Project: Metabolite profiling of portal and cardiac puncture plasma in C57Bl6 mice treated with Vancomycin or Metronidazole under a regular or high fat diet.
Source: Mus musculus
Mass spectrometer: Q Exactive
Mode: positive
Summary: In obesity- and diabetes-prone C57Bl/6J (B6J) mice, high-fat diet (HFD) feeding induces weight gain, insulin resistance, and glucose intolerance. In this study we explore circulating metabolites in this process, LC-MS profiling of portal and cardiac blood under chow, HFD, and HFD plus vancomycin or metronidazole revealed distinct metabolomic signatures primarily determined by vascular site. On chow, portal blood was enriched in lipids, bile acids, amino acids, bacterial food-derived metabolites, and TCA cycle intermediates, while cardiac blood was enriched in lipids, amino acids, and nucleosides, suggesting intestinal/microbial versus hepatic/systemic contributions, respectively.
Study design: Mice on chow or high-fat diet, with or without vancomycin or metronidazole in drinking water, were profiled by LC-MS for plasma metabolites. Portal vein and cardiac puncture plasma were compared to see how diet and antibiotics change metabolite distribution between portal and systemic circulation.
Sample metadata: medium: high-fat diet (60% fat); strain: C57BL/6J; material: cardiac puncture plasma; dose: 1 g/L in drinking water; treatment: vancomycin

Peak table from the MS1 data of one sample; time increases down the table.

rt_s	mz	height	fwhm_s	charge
341	702.537	3.4e5	7	-
341	231.082	2.0e5	12	-
342	254.158	2.9e5	12	-
342	704.552	2.9e5	3	1
342	519.699	2.0e5	7	-
342	470.256	1.8e5	3	1
342	135.101	2.2e5	70	-
343	340.355	1.6e6	5	1
343	496.216	3.0e5	3	-
344	374.339	5.4e5	4	1
344	468.438	5.2e5	3	1
344	335.092	3.9e5	5	1
344	262.178	3.7e5	7	-
344	137.045	2.9e5	2	-
344	296.043	2.8e5	19	-
344	195.031	1.8e5	6	-
345	83.060	6.2e5	28	-
345	361.271	4.4e5	3	1
345	74.096	2.6e6	15	-
345	130.158	2.0e6	8	-
345	157.060	1.1e6	4	1
345	242.282	3.2e5	5	1
345	557.409	2.1e5	3	2
346	256.298	2.5e5	4	1
347	214.084	1.9e5	3	-
347	74.096	2.6e6	3	-
347	300.287	1.9e5	4	1
347	312.324	4.0e5	6	1
348	440.407	9.5e5	3	1
348	163.132	6.7e5	72	-
348	314.339	2.1e5	4	1
348	346.308	2.0e6	4	1
348	516.191	9.7e5	5	1
348	615.174	2.3e5	3	1
348	515.207	1.9e5	3	1
348	280.088	1.8e5	6	-
348	112.050	6.6e5	5	1
348	258.106	6.3e5	5	1
348	173.091	6.0e5	5	1
348	286.308	3.6e5	3	1
